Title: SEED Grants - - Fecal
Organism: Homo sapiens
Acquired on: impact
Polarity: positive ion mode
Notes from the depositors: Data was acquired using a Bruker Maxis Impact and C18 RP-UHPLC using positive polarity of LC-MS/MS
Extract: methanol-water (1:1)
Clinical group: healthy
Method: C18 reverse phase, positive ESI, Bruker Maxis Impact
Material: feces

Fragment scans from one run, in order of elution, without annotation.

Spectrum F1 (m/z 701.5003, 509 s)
(337.1155, 7)
(365.1518, 8)
(697.9294, 7)
(697.9846, 5)
(698.4910, 7)
(698.9586, 5)
(699.4748, 23)
(701.5016, 1000)

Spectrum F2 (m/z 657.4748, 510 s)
(310.2900, 5)
(339.1203, 5)
(519.2736, 11)
(611.4349, 6)
(611.9249, 7)
(653.8975, 5)
(653.9572, 9)
(654.4426, 8)
(654.9464, 6)
(655.3845, 9)
(655.4484, 20)
(655.4752, 20)
(655.9570, 7)
(657.4739, 1000)

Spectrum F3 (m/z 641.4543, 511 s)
(117.0943, 10)
(283.2704, 10)
(305.1644, 15)
(311.3031, 13)
(325.2096, 33)
(337.1155, 32)
(529.3797, 8)
(611.4306, 7)
(637.9277, 9)
(638.4343, 12)
(638.8906, 7)
(639.4434, 31)
(639.9236, 7)
(641.4548, 1000)

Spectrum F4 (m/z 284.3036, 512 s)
(88.0791, 108)
(102.0946, 99)
(284.3034, 1000)

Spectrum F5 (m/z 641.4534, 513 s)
(117.0934, 7)
(175.1362, 5)
(283.2727, 6)
(305.1642, 9)
(325.2103, 12)
(337.1146, 10)
(638.4293, 9)
(639.4288, 12)
(639.4634, 12)
(641.4545, 1000)

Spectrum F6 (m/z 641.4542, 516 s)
(117.0948, 5)
(305.1674, 8)
(325.2084, 9)
(337.1155, 8)
(447.3104, 6)
(638.4484, 5)
(639.4502, 8)
(641.4545, 1000)

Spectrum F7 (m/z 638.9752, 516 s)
(117.0948, 756)
(175.1404, 373)
(233.1844, 294)
(325.2089, 954)
(337.1153, 858)
(389.2605, 722)
(447.3053, 533)
(505.3513, 383)
(563.3912, 558)
(635.4424, 382)
(636.4465, 472)
(637.3709, 309)
(637.4196, 732)
(637.4588, 1000)

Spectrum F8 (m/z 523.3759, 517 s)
(207.1168, 30)
(209.0849, 30)
(520.2854, 56)
(520.3815, 32)
(521.3593, 522)
(523.3760, 1000)

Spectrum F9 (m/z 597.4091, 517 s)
(261.1371, 79)
(337.1095, 21)
(485.3607, 25)
(574.4073, 53)
(574.9057, 77)
(575.4077, 22)
(594.4084, 62)
(595.3282, 52)
(595.4397, 56)
(595.8685, 17)
(597.4083, 1000)

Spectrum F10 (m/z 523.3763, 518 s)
(300.8911, 38)
(520.2733, 50)
(520.3820, 49)
(521.3591, 434)
(523.3749, 1000)

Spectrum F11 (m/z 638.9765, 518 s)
(117.0958, 475)
(175.1381, 591)
(233.1828, 458)
(283.2722, 480)
(305.1661, 510)
(325.2097, 887)
(337.1158, 681)
(389.2605, 646)
(447.3011, 473)
(621.4404, 495)
(635.4509, 758)
(636.4449, 709)
(636.5005, 445)
(637.4555, 1000)

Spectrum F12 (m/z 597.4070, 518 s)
(87.0451, 24)
(261.1410, 126)
(283.1572, 25)
(485.3599, 26)
(561.4079, 25)
(574.4059, 72)
(574.9028, 22)
(575.4067, 38)
(594.3969, 52)
(594.9046, 24)
(595.3053, 24)
(595.4329, 110)
(597.4088, 1000)

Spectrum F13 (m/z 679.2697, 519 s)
(337.1143, 550)
(338.1193, 94)
(365.1465, 1000)
(366.1516, 321)
(641.9537, 125)
(642.4543, 64)
(675.9669, 59)
(676.4812, 61)
(677.4666, 295)

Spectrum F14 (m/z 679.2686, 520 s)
(337.1151, 529)
(338.1198, 89)
(365.1470, 1000)
(366.1503, 188)
(641.9591, 52)
(675.9716, 50)
(676.4688, 52)
(677.4666, 262)

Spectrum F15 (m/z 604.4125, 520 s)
(101.0621, 61)
(261.1183, 43)
(329.0986, 26)
(337.1149, 28)
(365.1492, 150)
(428.2421, 24)
(428.7407, 34)
(497.2202, 24)
(565.3684, 28)
(601.4471, 196)
(602.3870, 49)
(602.4366, 61)
(604.4165, 1000)

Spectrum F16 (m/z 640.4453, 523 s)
(283.2681, 32)
(305.1642, 51)
(311.3067, 27)
(325.2086, 98)
(337.1149, 57)
(460.8246, 18)
(604.9117, 16)
(637.3597, 17)
(637.4447, 50)
(637.5164, 43)
(637.9296, 16)
(638.4303, 43)
(638.9396, 17)
(640.4447, 1000)

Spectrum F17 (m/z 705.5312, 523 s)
(226.9587, 68)
(338.1168, 24)
(350.1954, 18)
(365.0939, 43)
(365.1464, 345)
(366.1517, 89)
(542.4553, 21)
(670.4792, 105)
(670.9765, 86)
(671.4818, 24)
(702.5445, 50)
(703.4985, 123)
(703.9791, 42)
(705.5320, 1000)

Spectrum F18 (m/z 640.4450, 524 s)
(283.2711, 75)
(305.1640, 52)
(311.3067, 57)
(325.2107, 125)
(326.2167, 35)
(337.1128, 82)
(637.3738, 34)
(637.4395, 91)
(637.9205, 36)
(638.4286, 59)
(638.5205, 31)
(638.6329, 33)
(638.9427, 39)
(640.4459, 1000)

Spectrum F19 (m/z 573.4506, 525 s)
(149.0664, 13)
(261.1152, 55)
(337.1150, 79)
(338.1201, 14)
(365.1470, 37)
(460.8232, 23)
(570.4240, 20)
(570.4520, 19)
(571.3828, 35)
(571.4294, 51)
(571.8891, 24)
(573.4495, 1000)

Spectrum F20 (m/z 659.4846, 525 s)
(117.0965, 218)
(175.1414, 274)
(233.1843, 154)
(305.1649, 141)
(311.2967, 132)
(371.2570, 108)
(389.2619, 219)
(447.3089, 153)
(505.3425, 136)
(563.3853, 162)
(656.4406, 250)
(656.9617, 125)
(657.5076, 1000)
(659.4893, 487)

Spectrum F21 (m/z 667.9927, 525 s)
(117.0949, 598)
(309.2892, 501)
(311.3028, 857)
(312.3076, 459)
(325.2117, 455)
(337.1152, 446)
(365.1482, 323)
(505.3556, 369)
(621.4410, 325)
(664.4499, 439)
(664.4882, 602)
(665.4457, 1000)
(665.6582, 468)
(666.4602, 655)

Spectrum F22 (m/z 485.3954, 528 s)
(483.3558, 54)
(485.3943, 1000)

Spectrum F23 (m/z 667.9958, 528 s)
(117.0934, 650)
(157.1075, 439)
(175.1378, 487)
(309.2847, 1000)
(311.3019, 825)
(331.2184, 437)
(389.2607, 604)
(447.3062, 692)
(563.3912, 657)
(621.4343, 410)
(664.6414, 469)
(665.4497, 634)
(665.5164, 830)
(665.6472, 578)

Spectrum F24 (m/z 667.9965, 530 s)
(117.0955, 470)
(157.1066, 423)
(175.1364, 649)
(309.2871, 562)
(311.3029, 1000)
(312.3091, 419)
(313.2072, 490)
(389.2638, 631)
(390.2663, 426)
(447.3074, 779)
(505.3457, 714)
(621.4337, 740)
(665.4669, 442)
(665.5116, 583)

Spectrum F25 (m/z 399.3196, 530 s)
(337.1086, 60)
(397.3418, 217)
(399.3203, 1000)

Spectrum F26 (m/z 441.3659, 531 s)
(179.0719, 29)
(389.1788, 33)
(425.3492, 34)
(438.3577, 212)
(439.3222, 30)
(439.3704, 142)
(441.3669, 1000)

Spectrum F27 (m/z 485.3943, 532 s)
(240.9283, 53)
(300.8924, 55)
(360.8614, 50)
(437.3554, 124)
(438.3551, 58)
(483.3582, 163)
(485.3930, 1000)

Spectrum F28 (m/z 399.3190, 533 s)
(337.1129, 31)
(397.3369, 210)
(399.3185, 1000)

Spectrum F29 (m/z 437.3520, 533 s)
(90.9799, 40)
(95.0874, 39)
(149.1006, 46)
(163.1185, 66)
(184.8937, 51)
(189.1681, 45)
(233.1911, 62)
(235.1773, 91)
(285.2267, 38)
(287.2444, 78)
(299.2478, 36)
(435.2764, 85)
(435.3273, 57)
(437.3533, 1000)

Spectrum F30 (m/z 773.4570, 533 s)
(337.1143, 430)
(338.1192, 74)
(459.3355, 1000)
(460.3394, 359)
(461.3429, 60)

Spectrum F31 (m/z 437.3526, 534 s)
(121.1052, 31)
(137.1343, 28)
(149.1027, 52)
(149.1354, 29)
(173.1374, 31)
(175.1495, 25)
(189.1693, 37)
(217.2018, 28)
(240.9229, 26)
(287.2441, 62)
(419.3456, 33)
(423.3753, 27)
(435.2831, 64)
(437.3534, 1000)

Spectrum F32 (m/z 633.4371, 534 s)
(90.9796, 20)
(101.0627, 32)
(226.9574, 66)
(337.1156, 29)
(365.1421, 18)
(447.3378, 24)
(608.0671, 18)
(630.4301, 62)
(630.4779, 48)
(630.9305, 54)
(631.3514, 35)
(631.4438, 332)
(633.4371, 1000)

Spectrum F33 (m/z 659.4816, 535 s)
(115.0806, 126)
(305.1669, 217)
(311.3022, 114)
(329.2113, 63)
(337.1101, 63)
(387.2466, 68)
(637.4232, 62)
(637.7473, 68)
(638.0845, 106)
(655.9513, 294)
(656.4553, 267)
(656.9540, 111)
(657.5054, 1000)
(659.4891, 327)

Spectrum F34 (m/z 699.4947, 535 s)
(226.9562, 22)
(261.1176, 27)
(267.1649, 16)
(337.1135, 23)
(349.1929, 29)
(459.3336, 85)
(670.4697, 15)
(696.1195, 35)
(696.4612, 42)
(696.7912, 32)
(696.9763, 24)
(697.4825, 95)
(697.9762, 39)
(699.4958, 1000)

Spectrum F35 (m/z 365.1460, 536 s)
(90.9785, 164)
(158.9677, 79)
(243.1068, 47)
(300.8924, 60)
(365.1464, 1000)

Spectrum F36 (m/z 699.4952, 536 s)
(117.0926, 7)
(226.9581, 17)
(261.1185, 23)
(311.3046, 8)
(337.1135, 7)
(349.1934, 10)
(389.2655, 7)
(401.2372, 10)
(459.3359, 20)
(460.3385, 12)
(696.4592, 20)
(697.1119, 7)
(697.4833, 53)
(699.4954, 1000)

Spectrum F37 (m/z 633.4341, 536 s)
(101.0632, 25)
(158.9703, 33)
(226.9583, 116)
(337.1157, 32)
(460.8168, 30)
(608.0639, 44)
(608.3981, 30)
(608.7236, 36)
(630.4308, 131)
(630.9287, 76)
(631.3803, 109)
(631.4376, 429)
(633.4385, 1000)

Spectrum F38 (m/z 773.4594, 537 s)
(226.9585, 61)
(337.1140, 700)
(338.1196, 75)
(459.3355, 1000)
(460.3401, 333)
(461.3393, 58)
(771.5013, 57)
(771.5330, 57)

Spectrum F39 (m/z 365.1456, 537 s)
(90.9786, 118)
(158.9662, 76)
(243.1102, 42)
(300.8921, 58)
(363.2213, 38)
(365.1471, 1000)

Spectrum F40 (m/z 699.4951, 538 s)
(117.0926, 6)
(175.1386, 8)
(389.2612, 5)
(505.3473, 7)
(696.4673, 7)
(697.4764, 20)
(697.9855, 8)
(699.4957, 1000)

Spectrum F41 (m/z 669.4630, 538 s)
(143.1103, 64)
(233.0859, 54)
(309.2856, 37)
(312.3106, 33)
(325.2086, 64)
(365.1475, 124)
(666.3958, 40)
(666.4795, 85)
(666.7623, 136)
(667.0999, 251)
(667.4531, 243)
(667.5181, 91)
(667.7743, 46)
(669.4633, 1000)

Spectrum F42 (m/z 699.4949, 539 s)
(117.0938, 8)
(157.1082, 5)
(389.2591, 6)
(447.3038, 5)
(696.4669, 5)
(697.4835, 9)
(699.4949, 1000)

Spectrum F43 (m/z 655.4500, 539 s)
(305.1629, 19)
(311.3000, 25)
(337.1136, 355)
(338.1175, 386)
(339.1204, 103)
(632.4505, 53)
(632.9485, 27)
(652.0863, 37)
(652.4283, 63)
(652.9484, 24)
(653.0959, 17)
(653.4484, 111)
(653.9486, 50)
(655.4492, 1000)

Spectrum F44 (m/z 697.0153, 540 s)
(117.0945, 905)
(157.1079, 286)
(175.1365, 628)
(186.1292, 387)
(233.1810, 393)
(389.2611, 596)
(447.3018, 720)
(505.3499, 474)
(563.3915, 557)
(621.4259, 351)
(679.4809, 309)
(693.4742, 1000)
(694.4719, 721)
(695.4819, 668)

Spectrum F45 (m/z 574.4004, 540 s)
(261.1182, 130)
(262.1205, 37)
(265.1528, 25)
(337.1121, 274)
(338.1173, 58)
(365.1475, 96)
(430.8560, 24)
(571.3258, 36)
(571.4316, 588)
(572.4355, 226)
(572.8963, 24)
(574.4006, 1000)

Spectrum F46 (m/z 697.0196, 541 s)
(117.0931, 829)
(157.1086, 458)
(175.1375, 683)
(186.1288, 659)
(389.2622, 954)
(447.3040, 1000)
(505.3513, 910)
(563.3869, 578)
(564.3984, 482)
(621.4341, 790)
(679.4718, 657)
(693.4727, 995)
(694.4757, 924)
(695.4856, 738)

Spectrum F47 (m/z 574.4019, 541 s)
(261.1180, 187)
(262.1198, 31)
(300.8995, 35)
(317.1891, 34)
(322.8747, 38)
(337.1144, 384)
(338.1183, 73)
(340.8885, 38)
(365.1451, 161)
(571.4327, 594)
(572.3600, 34)
(572.4332, 179)
(574.4017, 1000)

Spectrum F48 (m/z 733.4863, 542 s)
(337.1120, 46)
(699.4955, 1000)
(699.9966, 684)
(700.4998, 378)
(701.0067, 115)
(731.5427, 110)

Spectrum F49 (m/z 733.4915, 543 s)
(337.1144, 42)
(698.9822, 54)
(699.4965, 1000)
(699.9965, 698)
(700.4998, 381)
(701.0029, 132)
(730.5182, 48)
(731.5381, 165)

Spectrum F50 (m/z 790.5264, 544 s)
(337.1165, 34)
(365.1465, 71)
(445.2505, 32)
(477.3786, 23)
(786.9931, 20)
(787.5642, 66)
(788.0302, 41)
(788.5377, 26)
(788.5798, 32)
(790.5278, 1000)

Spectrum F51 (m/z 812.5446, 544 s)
(166.0970, 29)
(208.0045, 34)
(226.9588, 38)
(337.1104, 49)
(746.5076, 27)
(808.5967, 22)
(809.4612, 23)
(809.5764, 89)
(810.0853, 31)
(810.5863, 60)
(812.5391, 1000)

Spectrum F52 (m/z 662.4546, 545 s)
(309.2860, 234)
(310.2912, 41)
(311.3045, 303)
(312.3052, 54)
(337.1124, 53)
(355.2926, 35)
(365.1465, 177)
(658.9437, 111)
(659.4507, 220)
(659.5154, 185)
(659.9655, 46)
(660.4671, 107)
(662.4576, 1000)

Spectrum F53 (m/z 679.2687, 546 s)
(337.1146, 428)
(338.1171, 105)
(365.1456, 1000)
(366.1476, 197)
(677.4639, 352)

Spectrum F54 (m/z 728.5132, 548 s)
(117.0947, 9)
(337.1129, 8)
(447.3103, 9)
(698.4966, 12)
(698.9856, 11)
(699.9949, 9)
(724.4853, 16)
(724.9880, 115)
(725.4875, 86)
(725.9933, 30)
(726.5024, 17)
(726.5809, 10)
(727.0013, 11)
(728.5166, 1000)

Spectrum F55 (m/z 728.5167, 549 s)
(117.0940, 5)
(337.1141, 7)
(447.3016, 6)
(505.3572, 6)
(698.4814, 8)
(724.4860, 11)
(724.9858, 80)
(725.4901, 61)
(725.9904, 24)
(726.4989, 11)
(726.5615, 6)
(728.5169, 1000)

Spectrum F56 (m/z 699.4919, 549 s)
(158.9682, 16)
(197.1558, 14)
(226.9566, 41)
(337.1181, 20)
(349.1881, 33)
(662.4538, 21)
(662.9612, 14)
(696.4301, 14)
(696.4758, 37)
(696.9730, 32)
(697.4832, 63)
(697.5474, 23)
(697.9821, 33)
(699.4945, 1000)

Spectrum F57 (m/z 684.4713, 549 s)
(338.1156, 35)
(365.1431, 25)
(366.1467, 59)
(367.1503, 36)
(661.4667, 43)
(661.9695, 40)
(662.4692, 30)
(680.4599, 35)
(680.9569, 166)
(681.4625, 145)
(681.9684, 43)
(682.4778, 23)
(682.9655, 20)
(684.4706, 1000)

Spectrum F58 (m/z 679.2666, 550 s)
(337.1139, 462)
(338.1181, 106)
(365.1460, 1000)
(366.1487, 214)
(677.4636, 112)

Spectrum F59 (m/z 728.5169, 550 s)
(117.0934, 6)
(447.3037, 6)
(505.3453, 6)
(621.4345, 6)
(724.4865, 5)
(724.9857, 27)
(725.4909, 25)
(725.9938, 10)
(728.5174, 1000)

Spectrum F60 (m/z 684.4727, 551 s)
(337.1155, 21)
(338.1179, 21)
(339.1184, 11)
(365.1462, 27)
(366.1502, 27)
(367.1523, 31)
(661.4697, 52)
(661.9680, 25)
(680.9591, 126)
(681.4612, 113)
(681.9656, 43)
(682.4623, 13)
(682.9671, 13)
(684.4714, 1000)

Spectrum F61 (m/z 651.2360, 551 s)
(337.1133, 1000)
(338.1177, 204)
(648.4608, 56)
(648.9612, 49)
(649.3423, 203)
(649.4606, 40)

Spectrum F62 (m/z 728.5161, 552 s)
(117.0937, 6)
(389.2604, 5)
(447.3044, 6)
(505.3466, 7)
(724.9883, 15)
(725.4881, 9)
(728.5168, 1000)

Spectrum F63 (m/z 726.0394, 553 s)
(117.0942, 163)
(175.1387, 157)
(186.1289, 113)
(233.1803, 112)
(337.1155, 147)
(389.2597, 169)
(447.2993, 208)
(505.3482, 216)
(563.3916, 173)
(621.4353, 123)
(679.4795, 137)
(723.4061, 246)
(724.4192, 134)
(724.4857, 1000)

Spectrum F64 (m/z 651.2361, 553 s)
(337.1137, 1000)
(338.1167, 192)
(648.4594, 77)
(648.9624, 58)
(649.3417, 261)
(649.4614, 54)

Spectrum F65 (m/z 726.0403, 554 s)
(117.0942, 244)
(175.1374, 348)
(186.1288, 283)
(331.2184, 219)
(337.1141, 561)
(389.2597, 293)
(447.3040, 364)
(505.3483, 440)
(563.3867, 285)
(621.4359, 337)
(679.4698, 207)
(723.4094, 266)
(724.4161, 257)
(724.4866, 1000)

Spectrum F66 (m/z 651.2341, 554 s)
(337.1132, 1000)
(338.1171, 183)
(648.4577, 61)
(648.9587, 53)
(649.3431, 166)

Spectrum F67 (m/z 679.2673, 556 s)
(337.1134, 511)
(338.1165, 87)
(365.1458, 1000)
(366.1494, 227)
(367.1495, 43)
(677.4874, 69)

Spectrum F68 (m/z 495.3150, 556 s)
(90.9784, 95)
(158.9675, 76)
(226.9563, 129)
(240.9219, 27)
(493.3447, 109)
(493.6700, 53)
(495.3124, 1000)

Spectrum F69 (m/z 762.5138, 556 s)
(337.1102, 92)
(727.5104, 96)
(728.0111, 73)
(728.5147, 1000)
(728.9255, 50)
(729.0190, 831)
(729.5173, 397)
(730.0217, 193)
(759.5823, 119)
(760.5817, 88)

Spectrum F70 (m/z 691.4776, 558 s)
(101.0604, 24)
(226.9560, 54)
(658.4525, 32)
(661.4605, 27)
(688.4746, 23)
(688.5282, 23)
(689.4734, 96)
(691.4796, 1000)

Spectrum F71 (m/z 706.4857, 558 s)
(226.9579, 211)
(365.1454, 609)
(366.1512, 130)
(495.3054, 36)
(632.9427, 33)
(651.3502, 34)
(653.3660, 46)
(654.3707, 34)
(702.9608, 94)
(703.4872, 124)
(703.5529, 92)
(703.9769, 62)
(704.5528, 43)
(706.4827, 1000)

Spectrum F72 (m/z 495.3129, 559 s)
(90.9775, 160)
(158.9687, 314)
(226.9578, 156)
(300.8947, 43)
(400.8478, 41)
(493.3410, 80)
(495.3112, 1000)

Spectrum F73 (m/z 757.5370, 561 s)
(389.2576, 5)
(447.3042, 6)
(505.3467, 7)
(728.5132, 11)
(729.0208, 6)
(754.0099, 13)
(754.5146, 9)
(755.5359, 9)
(755.5797, 14)
(757.5386, 1000)

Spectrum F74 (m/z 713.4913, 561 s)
(115.0776, 9)
(117.0964, 12)
(399.2232, 28)
(621.4353, 10)
(623.4761, 9)
(690.4890, 44)
(690.9865, 34)
(691.4891, 21)
(709.9755, 26)
(710.4893, 35)
(710.5515, 10)
(711.4968, 23)
(711.5532, 21)
(713.4929, 1000)

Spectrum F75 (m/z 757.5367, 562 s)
(117.0936, 8)
(175.1374, 7)
(389.2622, 6)
(447.3033, 8)
(505.3452, 9)
(563.3868, 6)
(621.4343, 7)
(754.0023, 8)
(754.5175, 5)
(755.5871, 6)
(757.5379, 1000)

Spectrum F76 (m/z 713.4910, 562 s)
(87.0463, 11)
(398.8791, 9)
(505.3448, 9)
(680.4734, 9)
(690.4891, 34)
(690.9902, 31)
(691.4952, 10)
(709.5232, 9)
(709.9833, 24)
(710.4724, 14)
(711.5001, 21)
(711.5439, 20)
(711.9752, 10)
(713.4926, 1000)

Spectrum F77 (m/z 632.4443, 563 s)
(90.9795, 24)
(158.9688, 111)
(226.9570, 212)
(362.9306, 24)
(629.4171, 24)
(629.5038, 91)
(629.9166, 17)
(630.4420, 34)
(630.5181, 29)
(630.9366, 28)
(632.4458, 1000)

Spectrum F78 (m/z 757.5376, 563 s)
(389.2612, 6)
(447.3066, 7)
(505.3486, 6)
(563.3909, 5)
(757.5381, 1000)

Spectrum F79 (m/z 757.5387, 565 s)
(117.0940, 6)
(389.2607, 6)
(447.3042, 8)
(505.3474, 6)
(757.5383, 1000)

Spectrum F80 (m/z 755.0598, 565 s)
(117.0950, 755)
(157.1073, 329)
(175.1374, 581)
(186.1311, 487)
(389.2620, 809)
(447.3014, 1000)
(505.3486, 893)
(563.3900, 839)
(564.3925, 366)
(621.4381, 649)
(679.4793, 743)
(737.5221, 491)
(751.5350, 285)
(753.5222, 273)

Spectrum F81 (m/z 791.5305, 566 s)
(365.1455, 41)
(757.5387, 1000)
(758.0400, 924)
(758.5406, 500)
(759.0438, 166)
(759.5485, 40)

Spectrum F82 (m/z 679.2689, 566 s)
(337.1131, 534)
(338.1160, 113)
(365.1455, 1000)
(366.1484, 292)
(677.4815, 267)

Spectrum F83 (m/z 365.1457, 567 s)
(90.9788, 455)
(105.0362, 42)
(158.9680, 248)
(226.9573, 70)
(243.1060, 68)
(300.8942, 80)
(365.1450, 1000)

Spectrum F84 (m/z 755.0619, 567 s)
(117.0944, 943)
(157.1068, 439)
(175.1371, 576)
(186.1296, 543)
(233.1818, 582)
(389.2624, 756)
(447.3072, 1000)
(505.3465, 993)
(563.3904, 703)
(621.4299, 988)
(679.4751, 666)
(737.5208, 468)
(751.5354, 561)
(753.5134, 515)

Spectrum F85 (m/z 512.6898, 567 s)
(90.9804, 67)
(226.9590, 76)
(240.9274, 64)
(505.3477, 61)
(509.5903, 95)
(512.6892, 1000)

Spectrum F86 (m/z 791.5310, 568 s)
(756.5364, 65)
(757.0292, 59)
(757.5385, 1000)
(758.0415, 938)
(758.5413, 510)
(759.0460, 185)
(759.5488, 44)

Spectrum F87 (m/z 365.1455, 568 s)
(90.9787, 330)
(105.0317, 31)
(158.9678, 236)
(163.0793, 47)
(184.8949, 65)
(226.9596, 134)
(243.1066, 91)
(300.8926, 45)
(365.1452, 1000)

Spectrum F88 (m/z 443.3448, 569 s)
(333.1178, 31)
(441.3279, 108)
(441.3694, 44)
(443.3455, 1000)

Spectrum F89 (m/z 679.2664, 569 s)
(337.1131, 515)
(338.1148, 110)
(365.1458, 1000)
(366.1484, 269)
(677.4783, 127)

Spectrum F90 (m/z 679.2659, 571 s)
(337.1138, 495)
(338.1167, 127)
(365.1450, 1000)
(366.1496, 236)
(677.4783, 76)

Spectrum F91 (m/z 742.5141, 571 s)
(115.0782, 21)
(226.9560, 26)
(265.9687, 15)
(389.2577, 17)
(447.3048, 18)
(505.3509, 14)
(563.4001, 14)
(719.5070, 20)
(720.0135, 20)
(720.5119, 15)
(739.5858, 35)
(740.5336, 20)
(740.5988, 25)
(742.5129, 1000)
